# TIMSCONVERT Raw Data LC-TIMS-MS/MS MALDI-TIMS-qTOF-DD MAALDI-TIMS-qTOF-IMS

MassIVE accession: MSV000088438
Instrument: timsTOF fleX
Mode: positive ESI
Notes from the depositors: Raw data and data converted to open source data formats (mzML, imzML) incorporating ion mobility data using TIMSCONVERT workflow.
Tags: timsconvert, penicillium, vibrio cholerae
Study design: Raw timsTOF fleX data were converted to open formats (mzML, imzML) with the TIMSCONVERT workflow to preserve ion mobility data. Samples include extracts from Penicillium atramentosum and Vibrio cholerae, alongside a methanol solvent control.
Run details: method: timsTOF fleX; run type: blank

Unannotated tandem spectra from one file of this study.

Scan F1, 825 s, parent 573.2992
mz[175.0011]=48, mz[471.1882]=36, mz[504.2999]=45, mz[514.6616]=13, mz[516.1217]=13, mz[556.3754]=66, mz[573.2943]=217, mz[573.3056]=999

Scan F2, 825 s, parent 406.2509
mz[119.0848]=153, mz[119.0865]=210, mz[119.0882]=94, mz[180.0797]=51, mz[180.0988]=68, mz[196.0057]=45, mz[196.1141]=192, mz[196.1208]=117, mz[390.2077]=41, mz[406.2520]=833, mz[406.2551]=999

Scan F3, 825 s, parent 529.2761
mz[117.0569]=98, mz[142.0643]=64, mz[156.0757]=146, mz[186.0879]=73, mz[232.1178]=16, mz[293.1412]=77, mz[295.0952]=42, mz[368.1196]=59, mz[377.1612]=55, mz[453.2977]=43, mz[461.1199]=72, mz[461.2184]=52, mz[461.2489]=13, mz[527.2637]=34, mz[527.3254]=89, mz[529.2687]=191, mz[529.2723]=241, mz[529.2759]=371, mz[529.2795]=999, mz[529.2832]=486

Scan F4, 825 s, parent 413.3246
mz[104.0587]=143, mz[271.1590]=40, mz[285.1633]=61, mz[345.2407]=100, mz[368.8810]=13, mz[371.1670]=85, mz[413.3215]=443, mz[413.3247]=999, mz[413.3279]=270

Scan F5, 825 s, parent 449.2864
mz[95.0498]=97, mz[98.0357]=96, mz[127.9670]=29, mz[141.0547]=102, mz[142.0154]=13, mz[167.9984]=75, mz[449.2894]=999, mz[449.2928]=828

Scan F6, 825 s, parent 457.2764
mz[237.0382]=55, mz[247.1084]=141, mz[316.0644]=65, mz[341.1714]=89, mz[390.1827]=51, mz[401.1211]=14, mz[411.2135]=73, mz[457.2731]=231, mz[457.2765]=999, mz[457.2798]=928, mz[457.2832]=432

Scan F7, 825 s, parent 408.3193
mz[96.9512]=57, mz[98.0842]=73, mz[107.0885]=74, mz[111.0909]=85, mz[128.1476]=74, mz[134.0952]=49, mz[136.1138]=53, mz[198.1487]=77, mz[198.1509]=65, mz[198.1531]=100, mz[198.1598]=102, mz[211.1549]=12, mz[211.1825]=64, mz[211.1848]=91, mz[211.1871]=106, mz[273.1115]=97, mz[408.3185]=245, mz[408.3217]=468, mz[408.3249]=999

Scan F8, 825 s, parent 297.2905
mz[97.1022]=149, mz[98.0842]=190, mz[114.1278]=270, mz[186.2216]=84, mz[186.2238]=418, mz[186.2259]=190, mz[186.2281]=98, mz[214.2570]=72, mz[254.2892]=121, mz[255.2881]=195, mz[297.2900]=260, mz[297.2927]=999

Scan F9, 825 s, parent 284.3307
mz[97.1053]=71, mz[117.1082]=20, mz[186.2281]=262, mz[240.2361]=148, mz[284.3287]=353, mz[284.3340]=999

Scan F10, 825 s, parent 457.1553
mz[107.9685]=247, mz[184.8913]=234, mz[252.9629]=172, mz[252.9705]=179, mz[320.9576]=215, mz[457.1515]=612, mz[457.1548]=999, mz[457.1582]=378

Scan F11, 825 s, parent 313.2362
mz[100.9993]=32, mz[136.0788]=49, mz[245.1152]=45, mz[271.1330]=8, mz[313.2333]=246, mz[313.2361]=749, mz[313.2389]=999

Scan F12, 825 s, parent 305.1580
mz[170.9649]=80, mz[241.0058]=151, mz[305.1585]=999, mz[305.1613]=403

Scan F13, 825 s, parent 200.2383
mz[116.1439]=52, mz[116.1456]=55, mz[116.1473]=8, mz[117.1492]=5, mz[200.2385]=490, mz[200.2407]=999

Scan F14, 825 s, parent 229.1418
mz[210.0702]=79, mz[229.1420]=999, mz[229.1444]=499

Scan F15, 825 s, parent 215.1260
mz[117.0586]=161, mz[159.1030]=161, mz[172.1260]=72, mz[215.1230]=440, mz[215.1253]=351, mz[215.1277]=999, mz[215.1300]=426

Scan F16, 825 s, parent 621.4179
mz[107.0754]=104, mz[218.1864]=143, mz[234.2002]=82, mz[276.2412]=79, mz[348.1153]=79, mz[439.1478]=102, mz[486.0781]=80, mz[491.2936]=85, mz[493.3764]=70, mz[509.1377]=85, mz[603.3771]=77, mz[603.4276]=82, mz[604.1537]=74, mz[604.4139]=73, mz[617.4597]=101, mz[619.4442]=279, mz[619.4521]=211, mz[621.4163]=797, mz[621.4241]=999

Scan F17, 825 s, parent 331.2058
mz[111.0609]=119, mz[165.0963]=103, mz[271.1564]=96, mz[331.2073]=133, mz[331.2102]=999

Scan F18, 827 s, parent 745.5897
mz[142.1698]=88, mz[272.3234]=78, mz[297.2873]=105, mz[450.3183]=60, mz[546.3790]=34, mz[647.4825]=49, mz[678.6091]=45, mz[685.4350]=59, mz[686.4366]=64, mz[687.4431]=14, mz[743.4594]=50, mz[745.5809]=182, mz[745.5852]=398, mz[745.5895]=521, mz[745.5938]=520, mz[745.5981]=999

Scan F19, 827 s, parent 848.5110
mz[105.0687]=411, mz[105.0703]=275, mz[105.0719]=467, mz[147.0823]=299, mz[148.0902]=369, mz[219.1210]=397, mz[373.2248]=159, mz[562.3890]=47, mz[831.4675]=47, mz[848.5049]=430, mz[848.5141]=140, mz[848.5187]=177, mz[848.5233]=999

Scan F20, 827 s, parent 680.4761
mz[97.1006]=47, mz[124.0890]=117, mz[130.1590]=145, mz[381.3403]=80, mz[607.3936]=37, mz[607.3975]=64, mz[608.4066]=55, mz[609.3970]=34, mz[609.4009]=45, mz[613.5665]=86, mz[663.4428]=231, mz[663.4509]=450, mz[663.4550]=999, mz[663.4591]=692, mz[663.4631]=271, mz[663.5690]=45, mz[664.4485]=80, mz[664.4526]=153, mz[664.4567]=235, mz[664.4730]=103, mz[664.4893]=62, mz[664.6237]=90, mz[665.4469]=118, mz[665.4592]=70, mz[665.4633]=231, mz[665.4673]=36, mz[666.3563]=33, mz[666.6337]=42, mz[678.5309]=76, mz[680.4752]=95

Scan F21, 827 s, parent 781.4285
mz[111.0410]=10, mz[142.0624]=103, mz[171.0662]=101, mz[184.0757]=35, mz[215.9234]=10, mz[230.1214]=90, mz[452.1982]=56, mz[658.1457]=40, mz[685.2985]=78, mz[713.4559]=43, mz[719.3309]=40, mz[779.3615]=63, mz[779.4365]=52, mz[779.5071]=38, mz[779.5159]=30, mz[779.5247]=42, mz[781.4230]=417, mz[781.4275]=999, mz[781.4319]=501, mz[781.4363]=129

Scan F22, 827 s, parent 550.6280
mz[142.9396]=41, mz[142.9434]=24, mz[512.2982]=24, mz[550.6277]=315, mz[550.6314]=999, mz[550.6351]=331

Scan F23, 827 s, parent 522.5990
mz[522.5933]=171, mz[522.5969]=322, mz[522.6005]=999, mz[522.6041]=572, mz[522.6077]=182

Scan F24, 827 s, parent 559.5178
mz[558.5245]=46, mz[559.0886]=8, mz[559.2978]=80, mz[559.3090]=64, mz[559.3464]=19, mz[559.4137]=45, mz[559.5183]=999

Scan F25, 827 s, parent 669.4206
mz[98.9217]=68, mz[101.0597]=276, mz[101.0613]=305, mz[131.0910]=58, mz[133.0888]=58, mz[173.1185]=145, mz[173.1206]=246, mz[173.1226]=136, mz[173.1247]=47, mz[174.1221]=81, mz[278.9135]=84, mz[319.2386]=74, mz[463.3623]=39, mz[518.2636]=80, mz[519.3038]=64, mz[534.1917]=100, mz[603.2956]=38, mz[603.3150]=31, mz[606.0623]=28, mz[651.4493]=85, mz[651.4695]=50, mz[651.4735]=33, mz[655.3797]=81, mz[667.3520]=31, mz[667.3969]=64, mz[667.4500]=26, mz[667.5643]=55, mz[669.4111]=253, mz[669.4152]=246, mz[669.4193]=999, mz[669.4233]=383, mz[669.4274]=460

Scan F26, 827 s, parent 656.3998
mz[105.0719]=273, mz[107.0509]=230, mz[121.0658]=999, mz[122.0711]=215, mz[149.1015]=277, mz[165.0923]=273, mz[177.1147]=261, mz[254.1532]=398, mz[383.1322]=258, mz[447.2485]=180, mz[453.1732]=172, mz[453.1934]=191, mz[530.1234]=133, mz[535.2294]=172, mz[611.3491]=226, mz[621.3611]=250, mz[639.3615]=269, mz[639.3694]=246, mz[639.3734]=191, mz[654.3000]=226, mz[654.3242]=219, mz[656.3915]=449, mz[656.3955]=293, mz[656.3996]=667, mz[656.4036]=609, mz[656.4077]=359

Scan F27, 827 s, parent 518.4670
mz[109.1028]=84, mz[130.1626]=60, mz[197.1667]=53, mz[198.1554]=67, mz[211.1848]=116, mz[516.4592]=58, mz[518.4687]=999

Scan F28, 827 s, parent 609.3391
mz[609.2995]=5, mz[609.3424]=999, mz[609.3463]=136, mz[609.3737]=15

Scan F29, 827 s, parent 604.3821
mz[101.0629]=152, mz[121.0658]=402, mz[125.0980]=171, mz[163.0782]=428, mz[164.0786]=144, mz[177.1294]=776, mz[178.1361]=152, mz[189.0921]=146, mz[207.1032]=290, mz[207.1077]=259, mz[219.1398]=177, mz[263.1676]=444, mz[264.1709]=492, mz[264.9317]=134, mz[475.2308]=206, mz[476.2407]=121, mz[531.2956]=471, mz[532.2905]=159, mz[602.3993]=184, mz[604.3868]=999

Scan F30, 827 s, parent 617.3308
mz[127.0409]=133, mz[140.0841]=122, mz[617.3340]=999

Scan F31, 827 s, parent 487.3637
mz[130.1680]=97, mz[177.1147]=67, mz[321.2407]=83, mz[399.2560]=82, mz[403.1492]=103, mz[419.1926]=136, mz[428.3138]=69, mz[471.3357]=179, mz[472.3380]=170, mz[487.3575]=415, mz[487.3680]=999

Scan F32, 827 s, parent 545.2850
mz[97.0275]=218, mz[98.0732]=224, mz[111.0443]=98, mz[127.0391]=183, mz[186.0879]=114, mz[199.1376]=168, mz[209.9877]=215, mz[271.0393]=82, mz[310.0308]=190, mz[311.1253]=76, mz[353.1041]=32, mz[403.1905]=171, mz[409.2035]=221, mz[445.2489]=199, mz[459.2351]=164, mz[479.1661]=35, mz[499.2380]=82, mz[508.3250]=164, mz[513.2679]=269, mz[519.2462]=92, mz[519.2714]=38, mz[533.3629]=92, mz[533.3665]=92, mz[543.2401]=111, mz[543.3248]=107, mz[543.3763]=70, mz[543.5421]=79, mz[545.2825]=999, mz[545.2861]=373, mz[545.2899]=310

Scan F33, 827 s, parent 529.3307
mz[95.0853]=131, mz[101.0597]=189, mz[112.0524]=92, mz[285.1713]=49, mz[487.2250]=34, mz[493.2992]=110, mz[527.2456]=56, mz[527.3944]=214, mz[527.4235]=66, mz[529.3378]=999

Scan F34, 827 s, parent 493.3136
mz[95.0483]=53, mz[130.1626]=36, mz[278.1487]=23, mz[419.1732]=52, mz[493.3132]=225, mz[493.3167]=999, mz[493.3202]=172

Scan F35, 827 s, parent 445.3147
mz[133.1015]=80, mz[172.1178]=77, mz[445.3123]=621, mz[445.3189]=999

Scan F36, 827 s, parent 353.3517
mz[101.0597]=95, mz[125.1333]=80, mz[171.1530]=115, mz[225.2001]=80, mz[249.2618]=77, mz[280.3061]=117, mz[337.3352]=63, mz[353.3506]=436, mz[353.3536]=496, mz[353.3565]=999

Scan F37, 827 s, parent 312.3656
mz[312.2496]=35, mz[312.3613]=229, mz[312.3641]=999, mz[312.3669]=796, mz[312.3697]=492

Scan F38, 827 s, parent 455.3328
mz[366.1696]=137, mz[373.1027]=120, mz[455.3321]=359, mz[455.3355]=260, mz[455.3389]=999

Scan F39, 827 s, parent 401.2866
mz[399.8466]=12, mz[400.2544]=48, mz[401.0230]=11, mz[401.1844]=36, mz[401.2382]=50, mz[401.2540]=56, mz[401.2667]=72, mz[401.2857]=269, mz[401.2888]=613, mz[401.2920]=999

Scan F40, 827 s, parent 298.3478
mz[155.1827]=46, mz[186.2259]=38, mz[214.2594]=36, mz[255.2906]=39, mz[268.2653]=17, mz[298.3509]=999
